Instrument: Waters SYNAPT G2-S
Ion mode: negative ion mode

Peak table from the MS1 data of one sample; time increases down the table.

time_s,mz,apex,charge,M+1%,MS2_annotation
75,165.021,2.6e3,-,-,
80,204.981,1.4e5,-,-,C6H5O6S-
80,216.088,1.4e4,-,-,
80,173.093,1.2e4,-,-,
80,246.992,1.1e4,-,-,
80,144.066,6.2e3,-,-,
80,200.986,5.9e3,-,-,
80,289.057,5.8e3,-,-,
80,206.977,5.6e3,-,-,
80,246.008,5.0e3,-,-,
80,263.077,4.6e3,-,-,
80,210.039,2.1e3,-,-,
83,188.003,1.3e5,1,7,
83,125.024,2.0e4,-,-,
83,315.072,1.3e4,-,-,
83,142.051,1.0e4,-,-,
83,108.045,6.9e3,-,-,
83,234.992,5.5e3,-,-,
83,187.109,4.2e3,-,-,
83,549.109,2.8e3,-,-,
83,213.088,2.3e3,-,-,
83,227.056,2.1e3,-,-,
88,301.057,5.7e5,-,-,
88,202.072,1.7e4,-,-,
88,232.976,1.6e4,-,-,
88,421.006,1.5e4,-,-,
88,113.024,1.5e4,-,-,
88,123.009,5.4e3,-,-,
88,309.119,3.6e3,-,-,
88,515.068,2.1e3,-,-,
92,218.997,1.4e5,1,7,
92,131.035,3.4e4,-,-,
92,194.049,1.9e4,1,13,
92,139.040,1.2e4,-,-,
92,265.093,7.4e3,-,-,
92,238.022,6.6e3,-,-,
92,271.991,5.7e3,-,-,
92,248.971,3.5e3,-,-,
92,204.088,2.8e3,-,-,
92,211.073,2.5e3,-,-,
95,381.014,5.2e4,1,14,
95,272.993,1.4e4,-,-,
95,402.996,1.2e4,-,-,
95,270.110,6.1e3,-,-,
95,253.083,3.8e3,-,-,
95,283.044,2.0e3,-,-,
100,215.104,7.2e4,-,-,
100,147.066,1.2e4,-,-,
100,230.013,8.1e3,-,-,
100,415.088,4.5e3,-,-,
100,254.982,4.3e3,-,-,
100,129.056,4.0e3,-,-,
100,293.088,3.5e3,-,-,
100,373.114,3.3e3,-,-,
104,343.068,9.9e3,-,-,
104,190.018,5.5e3,-,-,
104,191.056,3.2e3,-,-,
104,339.075,2.2e3,-,-,
104,340.104,2.1e3,-,-,
109,232.976,1.5e5,-,-,
109,380.063,9.5e4,1,17,
109,233.013,9.2e4,-,-,
109,263.023,4.7e4,-,-,
109,137.024,3.7e4,-,-,
109,153.019,3.5e4,-,-,
109,357.083,3.4e4,-,-,
109,161.045,2.0e4,-,-,
109,395.028,1.2e4,-,-,
109,274.003,1.1e4,-,-,
109,188.093,1.0e4,-,-,
109,345.082,6.4e3,-,-,
109,128.035,5.8e3,-,-,
109,264.055,4.4e3,-,-,
109,359.062,4.1e3,-,-,
109,218.013,4.0e3,-,-,
109,101.024,3.9e3,-,-,
109,141.019,3.8e3,-,-,
109,162.023,3.4e3,-,-,
109,387.000,3.4e3,-,-,
109,175.061,2.7e3,-,-,
109,377.108,2.3e3,-,-,
109,169.051,2.1e3,-,-,
112,315.072,1.5e5,1,13,
112,295.130,1.2e5,-,-,
112,218.997,8.2e4,1,9,
112,277.039,3.1e4,-,-,
112,249.008,2.2e4,-,-,
112,287.125,1.7e4,-,-,
112,175.025,1.6e4,1,9,
112,113.024,1.5e4,-,-,
112,277.002,1.5e4,-,-,
112,262.986,1.3e4,-,-,
112,197.046,8.5e3,-,-,
112,194.046,7.6e3,-,-,
112,124.040,7.3e3,-,-,
112,435.023,6.3e3,-,-,
112,124.017,5.1e3,-,-,
112,183.030,4.9e3,-,-,
112,200.093,4.9e3,-,-,
112,352.105,4.7e3,-,-,
